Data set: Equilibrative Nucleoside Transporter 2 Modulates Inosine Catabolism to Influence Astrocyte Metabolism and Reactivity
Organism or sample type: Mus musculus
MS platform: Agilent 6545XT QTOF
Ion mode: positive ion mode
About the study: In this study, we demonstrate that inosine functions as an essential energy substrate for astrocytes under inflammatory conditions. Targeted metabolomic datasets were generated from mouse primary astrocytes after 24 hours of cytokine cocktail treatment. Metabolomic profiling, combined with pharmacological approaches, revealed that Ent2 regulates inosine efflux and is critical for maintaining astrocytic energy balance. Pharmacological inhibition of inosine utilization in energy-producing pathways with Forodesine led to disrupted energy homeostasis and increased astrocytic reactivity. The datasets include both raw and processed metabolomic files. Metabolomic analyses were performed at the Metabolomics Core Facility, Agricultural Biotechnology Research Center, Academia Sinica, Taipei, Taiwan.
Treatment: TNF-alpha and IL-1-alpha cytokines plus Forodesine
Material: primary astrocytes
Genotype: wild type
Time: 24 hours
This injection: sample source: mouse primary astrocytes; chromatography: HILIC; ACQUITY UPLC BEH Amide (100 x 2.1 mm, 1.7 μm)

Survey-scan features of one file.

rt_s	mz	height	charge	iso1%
456	621.193	6.7e3	2	57
456	998.501	4.3e3	-	-
456	1241.625	3.5e3	1	23
456	1001.294	3.3e3	1	44
456	1001.094	3.2e3	1	47
456	713.217	3.1e3	-	-
456	1241.374	2.7e3	2	124
456	1001.494	2.5e3	1	52
456	621.821	2.5e3	-	-
456	1000.893	2.5e3	1	63
456	1242.125	2.2e3	-	-
456	721.217	2.2e3	-	-
456	831.584	2.1e3	3	157
456	1001.695	1.9e3	1	49
456	858.413	1.8e3	3	89
456	715.355	1.7e3	1	33
456	624.067	1.6e3	-	-
457	997.699	6.9e3	1	36
457	621.569	6.4e3	-	-
457	831.750	3.7e3	2	51
457	997.498	2.6e3	-	-
457	621.067	2.3e3	1	20
457	712.931	2.1e3	1	15
457	834.412	2.0e3	3	89
457	832.085	2.8e3	-	-
457	715.499	1.8e3	1	31
457	721.074	1.6e3	-	-
458	713.073	2.6e3	-	-
465	482.269	2.0e3	1	23
467	112.112	2.8e3	-	-
473	246.181	4.9e3	1	10
476	206.151	2.7e3	2	24
481	779.428	3.1e3	-	-
484	779.337	1.6e3	-	-
484	779.701	2.8e3	-	-
487	779.610	3.1e3	-	-
487	952.966	1.8e3	-	-
487	952.521	3.5e3	-	-
488	952.298	1.8e3	-	-
488	779.519	2.9e3	-	-
488	952.855	2.5e3	-	-
488	714.643	1.6e3	-	-
489	952.409	2.8e3	3	109
489	952.632	3.2e3	-	-
490	714.810	1.6e3	-	-
491	779.792	2.1e3	-	-
510	118.086	2.1e3	-	-
515	224.128	4.6e3	-	-
535	176.092	4.9e3	1	10
536	343.144	9.4e3	2	28
537	685.280	3.6e3	1	24
537	510.196	3.2e3	1	17
748	201.102	2.8e3	-	-
774	122.081	2.2e3	-	-
780	99.081	3.4e3	-	-
784	116.106	7.3e3	-	-
